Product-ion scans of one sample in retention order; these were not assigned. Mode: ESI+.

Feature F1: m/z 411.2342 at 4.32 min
MZ | 411.2338 | 305.1900 | 274.1474 | 214.1253 | 180.1045 | 168.1043 | 162.0936 | 138.0934 | 121.0902 | 120.0825 | 108.0823 | 107.0507
rel_int | 5 | 6 | 42 | 4 | 100 | 16 | 4 | 52 | 2 | 6 | 13 | 28

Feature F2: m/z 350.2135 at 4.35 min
MZ | 279.1745 | 219.1161 | 191.1207 | 185.1312 | 169.0888 | 166.0890 | 157.1359 | 132.1037 | 131.0721 | 120.0826 | 115.0771 | 107.0868 | 101.0613 | 99.0454 | 97.0662 | 86.0976 | 81.0712 | 71.0502 | 67.0552
rel_int | 4 | 8 | 12 | 33 | 3 | 18 | 61 | 3 | 6 | 70 | 3 | 2 | 2 | 3 | 6 | 100 | 3 | 2 | 2

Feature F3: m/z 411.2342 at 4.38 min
MZ | 411.2337 | 305.1902 | 274.1474 | 180.1045 | 168.1043 | 162.0936 | 138.0934 | 121.0904 | 120.0826 | 108.0823 | 107.0507
rel_int | 5 | 8 | 21 | 100 | 7 | 3 | 30 | 2 | 5 | 7 | 17

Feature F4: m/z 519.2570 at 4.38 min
MZ | 519.2573 | 397.2158 | 382.1700 | 366.1754 | 288.1264 | 276.1284 | 272.1317 | 260.1315 | 254.1204 | 218.0582 | 212.1095 | 200.1089 | 179.0961 | 154.0888 | 138.0933 | 136.0776 | 123.0457 | 120.0821 | 107.0505 | 86.0976 | 72.0821 | 70.0662
rel_int | 13 | 3 | 28 | 8 | 5 | 4 | 100 | 5 | 7 | 3 | 5 | 3 | 3 | 11 | 27 | 9 | 17 | 3 | 15 | 4 | 3 | 4

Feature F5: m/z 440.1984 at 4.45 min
MZ | 309.1009 | 165.0570 | 147.0461 | 123.0460 | 119.0509 | 107.0508 | 97.0297 | 91.0555 | 69.0344
rel_int | 16 | 3 | 100 | 5 | 11 | 2 | 5 | 3 | 2

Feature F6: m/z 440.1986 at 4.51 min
MZ | 309.1009 | 292.0991 | 234.0948 | 165.0568 | 158.0624 | 147.0462 | 123.0457 | 119.0509 | 107.0507 | 91.0555 | 86.0976
rel_int | 12 | 2 | 4 | 4 | 2 | 100 | 8 | 12 | 6 | 3 | 3

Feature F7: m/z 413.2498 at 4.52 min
MZ | 413.2490 | 395.0819 | 307.2059 | 289.1946 | 277.0380 | 271.0635 | 247.1837 | 183.0319 | 182.1202 | 165.0208 | 164.1093 | 153.0204 | 126.0929 | 125.0250 | 122.0982 | 113.0250 | 108.0824 | 107.0507 | 97.0298 | 83.0866 | 79.0553 | 55.0553
rel_int | 17 | 12 | 75 | 5 | 81 | 16 | 19 | 4 | 100 | 26 | 15 | 40 | 6 | 22 | 86 | 28 | 4 | 34 | 11 | 9 | 3 | 5

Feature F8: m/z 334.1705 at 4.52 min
MZ | 299.1320 | 281.1211 | 263.1101 | 239.1099 | 235.1149 | 205.0889 | 187.0780 | 179.0724 | 161.0620 | 145.0670 | 133.0667 | 109.0664 | 107.0506 | 105.0715 | 97.0661 | 79.0553
rel_int | 3 | 100 | 12 | 5 | 2 | 14 | 19 | 6 | 13 | 23 | 57 | 2 | 50 | 6 | 3 | 2

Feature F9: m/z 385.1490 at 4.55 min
MZ | 303.1745 | 180.1044 | 162.0935 | 138.0933 | 136.1141 | 124.0776 | 121.0905 | 120.0825 | 96.0822
rel_int | 38 | 100 | 3 | 8 | 2 | 27 | 4 | 7 | 5

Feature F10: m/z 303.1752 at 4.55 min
MZ | 303.1732 | 257.0858 | 243.1163 | 229.0892 | 180.1045 | 163.0413 | 138.0934 | 137.0613 | 136.1139 | 134.0979 | 124.0776 | 121.0903 | 120.0829 | 107.0510 | 96.0825 | 79.0553
rel_int | 9 | 7 | 2 | 4 | 100 | 4 | 8 | 8 | 2 | 2 | 28 | 5 | 9 | 2 | 7 | 2

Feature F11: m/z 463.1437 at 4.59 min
MZ | 463.1433 | 163.0424 | 133.0692 | 107.0506 | 98.9058 | 86.0976 | 72.9593 | 70.0662
rel_int | 100 | 5 | 5 | 6 | 5 | 16 | 5 | 12

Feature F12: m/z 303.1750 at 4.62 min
MZ | 303.1748 | 243.1533 | 180.1045 | 162.0937 | 153.0201 | 138.0934 | 137.0618 | 124.0776 | 121.0904 | 120.0824 | 97.0663 | 96.0821 | 81.0709
rel_int | 8 | 3 | 100 | 2 | 3 | 8 | 7 | 33 | 5 | 10 | 2 | 4 | 2

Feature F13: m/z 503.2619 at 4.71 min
MZ | 503.2610 | 397.2170 | 366.1747 | 272.1317 | 260.1314 | 257.1079 | 254.1208 | 212.1098 | 200.1098 | 166.0887 | 154.0885 | 138.0933 | 120.0825 | 107.0506 | 94.0665
rel_int | 10 | 3 | 20 | 100 | 5 | 3 | 7 | 4 | 3 | 2 | 5 | 23 | 2 | 23 | 3

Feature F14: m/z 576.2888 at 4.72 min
MZ | 493.2291 | 475.2186 | 369.1737 | 351.1614 | 329.1411 | 311.1334 | 287.1313 | 255.1044 | 189.0939 | 187.0779 | 175.0780 | 163.0782 | 161.0620 | 151.0775 | 149.0614 | 147.0465 | 137.0616 | 131.0511 | 122.0380 | 105.0710 | 91.0557 | 70.0661
rel_int | 4 | 4 | 6 | 7 | 3 | 4 | 6 | 4 | 4 | 5 | 12 | 12 | 7 | 13 | 5 | 4 | 100 | 11 | 4 | 6 | 4 | 3

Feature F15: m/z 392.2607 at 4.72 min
MZ | 293.2150 | 261.1637 | 245.1896 | 233.1680 | 199.1833 | 123.0822 | 120.0825 | 113.0613 | 111.0818 | 109.0662 | 107.0873 | 99.0453 | 97.0660 | 93.0709 | 86.0976 | 81.0709
rel_int | 4 | 23 | 4 | 41 | 5 | 3 | 100 | 2 | 2 | 3 | 3 | 2 | 3 | 2 | 68 | 3

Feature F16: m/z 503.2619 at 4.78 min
MZ | 503.2610 | 397.2173 | 366.1747 | 272.1317 | 260.1316 | 257.1082 | 254.1210 | 212.1098 | 200.1096 | 166.0885 | 154.0884 | 138.0933 | 120.0825 | 107.0507 | 94.0664
rel_int | 13 | 4 | 28 | 100 | 7 | 3 | 7 | 4 | 3 | 2 | 7 | 26 | 2 | 25 | 3

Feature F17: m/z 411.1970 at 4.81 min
MZ | 407.0356 | 304.7974 | 304.1818 | 265.1587 | 261.1274 | 244.1745 | 235.1472 | 218.1217 | 180.1042 | 177.0572 | 149.0619 | 147.0461 | 145.0305 | 138.0935 | 119.0509 | 117.0351 | 107.0505 | 91.0558 | 89.0399 | 72.0818 | 63.9965 | 59.0503
rel_int | 3 | 3 | 4 | 24 | 4 | 2 | 32 | 4 | 16 | 100 | 7 | 49 | 64 | 5 | 9 | 20 | 10 | 3 | 5 | 6 | 3 | 3

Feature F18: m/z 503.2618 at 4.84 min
MZ | 503.2610 | 397.2177 | 366.1747 | 272.1317 | 260.1314 | 257.1084 | 254.1212 | 212.1101 | 200.1097 | 166.0883 | 154.0886 | 138.0934 | 136.0779 | 107.0507 | 94.0665
rel_int | 14 | 3 | 38 | 100 | 9 | 3 | 6 | 4 | 5 | 2 | 8 | 36 | 3 | 33 | 4

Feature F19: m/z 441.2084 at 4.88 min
MZ | 441.2075 | 265.1582 | 248.1322 | 177.0571 | 149.0616 | 145.0305 | 117.0352 | 89.0397 | 72.0818
rel_int | 5 | 32 | 3 | 100 | 6 | 56 | 19 | 5 | 2

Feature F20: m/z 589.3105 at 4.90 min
MZ | 589.3090 | 586.9452 | 551.4230 | 465.2306 | 464.2272 | 370.1462 | 346.1972 | 343.1697 | 335.8627 | 283.1466 | 281.1542 | 272.1308 | 253.0768 | 225.1416 | 211.1256 | 180.1040 | 164.0729 | 136.0776 | 123.0455 | 102.0846 | 81.0714 | 70.0661
rel_int | 46 | 5 | 4 | 7 | 9 | 4 | 5 | 100 | 5 | 5 | 5 | 4 | 4 | 8 | 9 | 5 | 20 | 21 | 6 | 4 | 6 | 6

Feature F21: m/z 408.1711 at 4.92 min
MZ | 267.0899 | 249.0793 | 231.0683 | 127.0408 | 107.0507 | 105.0350 | 97.0298 | 95.0505 | 69.0345
rel_int | 23 | 3 | 3 | 7 | 33 | 100 | 2 | 2 | 9

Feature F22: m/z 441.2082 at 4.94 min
MZ | 441.2068 | 291.1377 | 265.1584 | 248.1310 | 177.0571 | 149.0619 | 145.0305 | 117.0351 | 89.0398 | 72.0819
rel_int | 4 | 3 | 30 | 3 | 100 | 9 | 56 | 19 | 6 | 2

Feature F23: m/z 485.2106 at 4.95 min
MZ | 379.1650 | 378.1582 | 360.1687 | 257.1064 | 244.0989 | 243.0909 | 216.0798 | 214.1005 | 200.0845 | 172.0898
rel_int | 5 | 79 | 2 | 3 | 10 | 100 | 8 | 2 | 3 | 10

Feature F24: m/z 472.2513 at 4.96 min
MZ | 472.2506 | 347.1647 | 303.1745 | 180.1045 | 168.0679 | 138.0933 | 124.0774 | 121.0904 | 120.0824 | 108.0459 | 86.0976
rel_int | 8 | 22 | 28 | 100 | 6 | 9 | 10 | 3 | 4 | 6 | 5

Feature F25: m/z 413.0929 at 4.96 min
MZ | 413.0881 | 293.0333 | 290.1061 | 289.0735 | 277.0382 | 273.0798 | 272.1324 | 191.0366 | 183.0313 | 179.0367 | 165.0206 | 163.0414 | 153.0204 | 147.0460 | 141.0202 | 129.0201 | 125.0251 | 113.0249 | 107.0509 | 105.0350 | 97.0299 | 85.0297
rel_int | 34 | 100 | 4 | 10 | 22 | 5 | 7 | 6 | 18 | 5 | 53 | 4 | 57 | 7 | 19 | 22 | 14 | 14 | 5 | 6 | 8 | 4

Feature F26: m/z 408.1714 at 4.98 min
MZ | 267.0900 | 249.0792 | 231.0681 | 127.0409 | 107.0507 | 105.0350 | 97.0298 | 69.0345
rel_int | 25 | 4 | 4 | 7 | 30 | 100 | 2 | 8

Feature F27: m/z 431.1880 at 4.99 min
MZ | 427.8664 | 306.1014 | 288.0918 | 253.0016 | 242.0841 | 232.1010 | 214.0892 | 204.1042 | 200.0731 | 186.0935 | 173.0866 | 172.0783 | 171.0708 | 162.0929 | 144.0824 | 107.0505 | 97.0664 | 85.0295
rel_int | 2 | 100 | 3 | 2 | 11 | 4 | 15 | 4 | 6 | 6 | 5 | 7 | 3 | 2 | 4 | 4 | 3 | 3

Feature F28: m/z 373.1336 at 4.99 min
MZ | 196.0759 | 195.0677 | 178.0650 | 177.0573 | 167.0728 | 163.0410 | 153.0575 | 151.0413 | 150.0702 | 147.0462 | 137.0616 | 135.0462 | 125.0617 | 121.0667 | 107.0507 | 105.0458 | 105.0350 | 95.0505 | 93.0713 | 91.0556 | 79.0552 | 71.0138
rel_int | 20 | 4 | 22 | 8 | 3 | 3 | 3 | 47 | 3 | 4 | 3 | 5 | 4 | 3 | 100 | 3 | 17 | 5 | 3 | 4 | 9 | 3

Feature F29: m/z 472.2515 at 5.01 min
MZ | 472.2512 | 347.1647 | 303.1747 | 180.1045 | 168.0680 | 162.0937 | 138.0934 | 136.1142 | 124.0775 | 121.0903 | 120.0824 | 108.0459
rel_int | 8 | 29 | 22 | 100 | 6 | 2 | 7 | 2 | 11 | 2 | 5 | 6

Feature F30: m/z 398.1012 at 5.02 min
MZ | 398.1004 | 278.0413 | 277.0379 | 274.0831 | 273.0783 | 259.0287 | 183.0310 | 170.1201 | 167.0365 | 166.0242 | 165.0206 | 154.0235 | 153.0204 | 148.0492 | 147.0461 | 126.0286 | 125.0251 | 114.0283 | 113.0248 | 107.0505 | 97.0298 | 71.0139
rel_int | 34 | 71 | 100 | 10 | 8 | 5 | 11 | 5 | 6 | 15 | 60 | 24 | 78 | 6 | 16 | 6 | 50 | 12 | 54 | 6 | 24 | 5

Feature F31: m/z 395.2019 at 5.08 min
MZ | 395.2018 | 287.0823 | 272.1313 | 271.1236 | 254.1214 | 233.0146 | 226.1253 | 212.1099 | 210.0903 | 198.0943 | 197.0853 | 196.1147 | 157.1053 | 124.0772 | 121.0899 | 121.0310 | 120.0824 | 107.0506 | 96.0824 | 81.0706 | 79.0555 | 62.9075
rel_int | 100 | 3 | 62 | 96 | 8 | 4 | 36 | 30 | 4 | 14 | 5 | 4 | 3 | 19 | 5 | 4 | 15 | 4 | 4 | 5 | 4 | 4

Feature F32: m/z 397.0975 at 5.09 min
MZ | 397.0965 | 285.0797 | 277.0381 | 273.0794 | 272.1302 | 259.0269 | 205.0154 | 193.0163 | 189.0209 | 183.0318 | 179.0363 | 167.0362 | 166.0891 | 165.0207 | 153.0205 | 147.0462 | 125.0252 | 119.0513 | 113.0249 | 97.0300 | 95.0869
rel_int | 30 | 2 | 100 | 11 | 9 | 5 | 3 | 2 | 4 | 9 | 2 | 4 | 2 | 38 | 51 | 12 | 28 | 3 | 31 | 13 | 2

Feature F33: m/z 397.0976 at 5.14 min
MZ | 397.0968 | 285.0793 | 277.0380 | 273.1335 | 273.0793 | 272.1312 | 259.0269 | 191.0368 | 189.0210 | 183.0314 | 179.0372 | 167.0363 | 165.0206 | 153.0204 | 147.0460 | 125.0250 | 119.0509 | 113.0249 | 107.0504 | 97.0298 | 83.0868 | 55.0554
rel_int | 88 | 13 | 100 | 3 | 30 | 37 | 3 | 5 | 4 | 15 | 3 | 6 | 62 | 65 | 26 | 47 | 6 | 32 | 4 | 25 | 3 | 3

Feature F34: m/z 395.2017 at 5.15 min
MZ | 395.2019 | 312.9203 | 289.1602 | 272.1319 | 271.1240 | 270.1160 | 254.1201 | 251.1405 | 236.1095 | 226.1259 | 212.1100 | 211.1030 | 198.0956 | 190.0686 | 124.0774 | 123.0824 | 120.0828 | 107.0512 | 96.0824 | 81.0710 | 79.0553 | 69.0711
rel_int | 91 | 3 | 3 | 70 | 100 | 6 | 9 | 3 | 4 | 40 | 36 | 3 | 13 | 3 | 21 | 4 | 20 | 3 | 4 | 3 | 5 | 3

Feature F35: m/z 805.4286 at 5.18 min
MZ | 699.3843 | 668.3419 | 593.3384 | 591.3263 | 468.2569 | 437.2136 | 344.1765 | 343.1696 | 330.1610 | 303.1742 | 285.1645 | 272.1316 | 271.1489 | 258.1157 | 180.1044 | 166.0880 | 164.0724 | 138.0933 | 136.0775 | 124.0773 | 120.0824 | 107.0507
rel_int | 6 | 18 | 7 | 6 | 10 | 4 | 12 | 54 | 4 | 35 | 5 | 42 | 4 | 6 | 100 | 4 | 10 | 9 | 7 | 13 | 5 | 4

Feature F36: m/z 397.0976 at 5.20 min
MZ | 397.0969 | 285.0799 | 277.0379 | 273.0794 | 272.1314 | 212.1105 | 189.0213 | 183.0318 | 179.0363 | 167.0363 | 165.0206 | 153.0204 | 147.0461 | 126.0932 | 125.0252 | 119.0510 | 113.0249 | 107.0506 | 97.0299 | 91.0553 | 83.0866 | 55.0552
rel_int | 84 | 14 | 100 | 36 | 51 | 3 | 4 | 14 | 4 | 5 | 67 | 67 | 27 | 3 | 49 | 6 | 34 | 4 | 26 | 3 | 5 | 4

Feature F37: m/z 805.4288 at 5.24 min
MZ | 699.3801 | 668.3394 | 593.3405 | 591.3243 | 468.2543 | 344.1777 | 343.1698 | 330.1618 | 303.1749 | 285.1647 | 272.1319 | 271.1481 | 258.1147 | 211.1250 | 180.1045 | 164.0734 | 138.0934 | 136.0778 | 124.0773 | 121.0905 | 120.0826 | 107.0506
rel_int | 7 | 13 | 7 | 5 | 11 | 19 | 46 | 4 | 31 | 7 | 39 | 7 | 5 | 3 | 100 | 10 | 9 | 7 | 14 | 3 | 5 | 5

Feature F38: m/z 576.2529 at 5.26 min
MZ | 267.0906 | 249.0800 | 234.1653 | 231.0681 | 177.0218 | 153.8986 | 138.0649 | 137.0616 | 127.0411 | 107.0508 | 105.0351 | 95.0506 | 90.0595 | 69.0345 | 68.9405
rel_int | 57 | 5 | 3 | 4 | 3 | 3 | 6 | 16 | 8 | 53 | 100 | 4 | 2 | 7 | 3

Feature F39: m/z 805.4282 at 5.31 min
MZ | 699.3759 | 668.3403 | 591.3248 | 468.2541 | 437.2144 | 373.7590 | 358.7084 | 344.1772 | 343.1699 | 303.1746 | 285.1646 | 272.1315 | 271.1479 | 258.1139 | 181.0525 | 180.1044 | 164.0728 | 138.0936 | 136.0772 | 124.0773 | 120.0823 | 70.0660
rel_int | 5 | 11 | 7 | 14 | 5 | 4 | 4 | 15 | 49 | 34 | 5 | 33 | 6 | 4 | 4 | 100 | 12 | 5 | 7 | 11 | 7 | 5

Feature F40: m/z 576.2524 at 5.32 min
MZ | 303.9119 | 267.0901 | 137.0618 | 127.0412 | 107.0507 | 105.0350 | 97.0662 | 79.0552 | 69.0344 | 51.0411
rel_int | 4 | 50 | 14 | 7 | 56 | 100 | 3 | 5 | 6 | 3

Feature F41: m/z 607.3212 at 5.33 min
MZ | 482.2365 | 303.1743 | 287.1425 | 182.0839 | 180.1044 | 164.0729 | 162.0935 | 138.0932 | 136.0777 | 124.0777 | 120.0826
rel_int | 16 | 51 | 6 | 7 | 100 | 15 | 3 | 7 | 8 | 15 | 7

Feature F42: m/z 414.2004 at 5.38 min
MZ | 414.2005 | 289.1836 | 276.1299 | 271.1734 | 264.1301 | 203.1095 | 191.1093 | 177.0934 | 151.0775 | 126.0238 | 123.1185 | 123.0822 | 95.0869 | 81.0709 | 69.0709 | 67.0552
rel_int | 4 | 11 | 5 | 7 | 5 | 2 | 16 | 4 | 100 | 32 | 3 | 10 | 8 | 4 | 6 | 4

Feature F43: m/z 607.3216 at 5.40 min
MZ | 482.2361 | 303.1745 | 287.1438 | 182.0836 | 180.1045 | 166.0893 | 164.0727 | 138.0932 | 136.0778 | 124.0776 | 122.0618 | 121.0900 | 120.0823
rel_int | 14 | 47 | 5 | 5 | 100 | 2 | 12 | 7 | 5 | 20 | 3 | 4 | 4

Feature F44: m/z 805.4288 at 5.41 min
MZ | 805.4196 | 699.3800 | 668.3398 | 593.3420 | 591.3230 | 468.2581 | 466.2385 | 409.2192 | 344.1785 | 343.1696 | 303.1746 | 285.1644 | 284.1323 | 272.1318 | 225.1422 | 211.1252 | 180.1045 | 164.0727 | 138.0939 | 136.0777 | 124.0775 | 120.0826
rel_int | 8 | 5 | 6 | 6 | 23 | 7 | 5 | 6 | 15 | 100 | 32 | 6 | 7 | 17 | 5 | 6 | 82 | 21 | 5 | 9 | 12 | 6

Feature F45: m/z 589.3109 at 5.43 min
MZ | 589.3099 | 466.2412 | 465.2323 | 464.2244 | 447.2228 | 421.2404 | 406.2192 | 405.2075 | 392.2021 | 348.2116 | 346.1958 | 333.1878 | 332.1795 | 318.1649 | 301.1591 | 299.1441 | 297.1288 | 253.1365 | 224.1342 | 211.1259 | 137.0613 | 108.0822
rel_int | 100 | 4 | 41 | 83 | 5 | 6 | 19 | 9 | 12 | 28 | 89 | 44 | 6 | 8 | 4 | 13 | 4 | 4 | 4 | 7 | 4 | 5

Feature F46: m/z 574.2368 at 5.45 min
MZ | 574.2358 | 317.0933 | 297.2693 | 267.0900 | 249.0796 | 231.0675 | 222.0081 | 175.1516 | 147.0463 | 143.0494 | 139.0774 | 134.8219 | 127.0408 | 108.0544 | 107.0506 | 105.0350 | 99.0458 | 79.0551 | 69.0345
rel_int | 8 | 3 | 3 | 41 | 6 | 3 | 2 | 3 | 3 | 3 | 3 | 3 | 8 | 2 | 53 | 100 | 3 | 3 | 9

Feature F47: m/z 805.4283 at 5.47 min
MZ | 805.4240 | 699.3809 | 668.3387 | 593.3427 | 591.3257 | 468.2570 | 466.2398 | 409.2173 | 344.1784 | 343.1699 | 303.1745 | 285.1638 | 284.1328 | 283.1485 | 272.1316 | 225.1422 | 211.1258 | 180.1045 | 164.0729 | 138.0934 | 136.0779 | 124.0774
rel_int | 5 | 3 | 5 | 9 | 34 | 8 | 3 | 9 | 12 | 100 | 33 | 8 | 7 | 4 | 9 | 5 | 4 | 80 | 18 | 5 | 10 | 10

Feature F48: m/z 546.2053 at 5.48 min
MZ | 267.0900 | 249.0791 | 231.0682 | 127.0408 | 107.0507 | 105.0350 | 95.0505 | 79.0554 | 69.0345
rel_int | 29 | 3 | 4 | 7 | 36 | 100 | 2 | 2 | 8

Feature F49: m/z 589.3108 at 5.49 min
MZ | 589.3099 | 466.2376 | 465.2319 | 464.2244 | 447.2215 | 421.2419 | 406.2177 | 405.2108 | 392.2025 | 348.2115 | 346.1959 | 333.1880 | 332.1799 | 331.1747 | 318.1649 | 301.1591 | 299.1429 | 253.1372 | 225.1413 | 211.1260 | 121.0903 | 108.0823
rel_int | 100 | 6 | 44 | 83 | 4 | 7 | 23 | 8 | 10 | 33 | 94 | 49 | 9 | 3 | 12 | 7 | 11 | 4 | 3 | 9 | 3 | 4

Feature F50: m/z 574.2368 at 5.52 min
MZ | 574.2311 | 394.1808 | 328.7628 | 285.0801 | 267.0898 | 249.0796 | 197.1339 | 178.1698 | 165.0206 | 133.1017 | 127.0409 | 114.0371 | 107.0872 | 107.0507 | 105.0350 | 81.0707 | 71.0501 | 69.0345 | 67.0550
rel_int | 7 | 3 | 4 | 4 | 46 | 5 | 4 | 4 | 6 | 4 | 6 | 3 | 3 | 43 | 100 | 4 | 3 | 8 | 3

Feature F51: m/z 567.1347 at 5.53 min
MZ | 567.1339 | 558.0555 | 515.5365 | 449.0443 | 443.2975 | 195.0082 | 137.0617 | 123.0653 | 115.8888 | 109.9670 | 107.0505 | 105.0713 | 105.0351 | 97.0244 | 95.0869 | 91.0557 | 55.0552
rel_int | 100 | 4 | 3 | 4 | 4 | 14 | 4 | 3 | 3 | 3 | 4 | 4 | 15 | 3 | 4 | 3 | 3

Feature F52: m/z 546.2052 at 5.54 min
MZ | 267.0899 | 249.0787 | 231.0684 | 127.0408 | 107.0507 | 105.0350 | 97.0300 | 95.0505 | 69.0345
rel_int | 27 | 3 | 4 | 8 | 37 | 100 | 2 | 2 | 9

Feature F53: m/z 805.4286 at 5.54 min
MZ | 805.4304 | 699.3857 | 668.3410 | 593.3397 | 591.3251 | 468.2549 | 466.2390 | 409.2166 | 344.1775 | 343.1697 | 303.1743 | 285.1634 | 284.1312 | 272.1315 | 271.1471 | 225.1423 | 211.1258 | 180.1044 | 164.0729 | 138.0931 | 136.0775 | 124.0776
rel_int | 5 | 5 | 4 | 7 | 30 | 9 | 3 | 5 | 14 | 100 | 30 | 5 | 8 | 8 | 3 | 5 | 3 | 74 | 18 | 6 | 12 | 11

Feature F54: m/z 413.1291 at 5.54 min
MZ | 413.1283 | 301.1116 | 293.1901 | 289.1109 | 275.1787 | 265.0738 | 195.0681 | 183.0680 | 177.0570 | 168.1049 | 166.0889 | 165.0568 | 153.0564 | 150.0933 | 149.0615 | 141.0569 | 125.0251 | 121.0301 | 108.0822 | 107.0507 | 97.0298 | 79.0554
rel_int | 56 | 13 | 10 | 19 | 7 | 11 | 16 | 28 | 9 | 13 | 5 | 6 | 7 | 9 | 4 | 10 | 55 | 18 | 9 | 100 | 25 | 4

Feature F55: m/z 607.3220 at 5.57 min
MZ | 291.1743 | 273.1636 | 166.0887 | 148.0778 | 106.0667
rel_int | 35 | 6 | 100 | 36 | 8

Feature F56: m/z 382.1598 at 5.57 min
MZ | 382.1594 | 250.1154 | 194.0524 | 188.9809 | 182.0522 | 176.0018 | 165.0247 | 134.0480 | 106.0670 | 69.0710 | 69.0344 | 57.0345
rel_int | 54 | 69 | 29 | 2 | 100 | 2 | 4 | 6 | 5 | 5 | 2 | 3

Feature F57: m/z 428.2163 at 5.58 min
MZ | 428.2139 | 276.1302 | 165.0934 | 137.0983 | 126.0242 | 123.1186 | 119.0874 | 109.1028 | 95.0867 | 81.0710 | 69.0708 | 67.0553
rel_int | 3 | 11 | 100 | 10 | 3 | 4 | 2 | 4 | 2 | 3 | 2 | 4

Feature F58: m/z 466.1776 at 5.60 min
MZ | 267.0900 | 249.0788 | 231.0682 | 127.0407 | 123.0825 | 107.0507 | 105.0350 | 97.0662 | 95.0869 | 95.0503 | 81.0710 | 79.0554 | 69.0346 | 55.0552
rel_int | 26 | 4 | 4 | 8 | 2 | 43 | 100 | 5 | 3 | 3 | 2 | 2 | 15 | 2

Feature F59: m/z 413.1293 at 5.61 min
MZ | 413.1286 | 395.2018 | 301.1095 | 293.1905 | 289.1111 | 275.1802 | 272.1314 | 265.0744 | 195.0676 | 183.0677 | 177.0569 | 168.1041 | 165.0572 | 153.0568 | 150.0941 | 141.0566 | 125.0252 | 121.0302 | 107.0507 | 97.0299 | 95.0869 | 93.0715
rel_int | 68 | 5 | 15 | 5 | 17 | 6 | 7 | 9 | 18 | 28 | 7 | 7 | 5 | 7 | 4 | 12 | 57 | 13 | 100 | 25 | 4 | 5

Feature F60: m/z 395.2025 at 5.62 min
MZ | 395.2016 | 289.1581 | 272.1317 | 271.1240 | 270.1157 | 255.0923 | 254.1214 | 236.1100 | 226.1256 | 212.1100 | 211.1020 | 198.0942 | 197.0863 | 196.1150 | 165.0205 | 150.0936 | 124.0775 | 121.0903 | 120.0826 | 107.0507 | 96.0821 | 79.0553
rel_int | 100 | 2 | 66 | 97 | 6 | 3 | 8 | 3 | 39 | 30 | 3 | 17 | 3 | 2 | 2 | 2 | 23 | 4 | 16 | 5 | 7 | 3

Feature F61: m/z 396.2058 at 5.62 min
MZ | 396.2046 | 273.1349 | 272.1295 | 271.1237 | 255.1228 | 254.1203 | 227.1291 | 226.1256 | 213.1134 | 212.1096 | 211.1008 | 199.0977 | 198.0941 | 197.0863 | 151.0780 | 125.0808 | 124.0776 | 120.0826 | 108.0491 | 107.0506 | 96.0823 | 79.0553
rel_int | 73 | 41 | 100 | 69 | 5 | 5 | 21 | 27 | 15 | 26 | 4 | 5 | 14 | 4 | 6 | 7 | 19 | 14 | 5 | 6 | 7 | 4

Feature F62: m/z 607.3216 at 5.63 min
MZ | 607.3176 | 291.1742 | 273.1634 | 166.0886 | 148.0778 | 106.0666
rel_int | 2 | 40 | 7 | 100 | 44 | 8

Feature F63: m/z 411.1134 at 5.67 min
MZ | 411.1129 | 299.0954 | 291.0542 | 287.1233 | 287.0951 | 273.0432 | 245.0477 | 197.0477 | 193.0533 | 179.0366 | 167.0364 | 149.0249 | 147.0461 | 125.0252 | 121.0297 | 119.0509 | 113.0248 | 111.0454 | 97.0665 | 97.0299 | 91.0554 | 79.0554
rel_int | 46 | 9 | 94 | 3 | 32 | 3 | 3 | 16 | 4 | 64 | 100 | 10 | 26 | 42 | 4 | 6 | 17 | 3 | 4 | 22 | 4 | 3

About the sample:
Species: Mus musculus
Acquired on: Q Exactive
Study: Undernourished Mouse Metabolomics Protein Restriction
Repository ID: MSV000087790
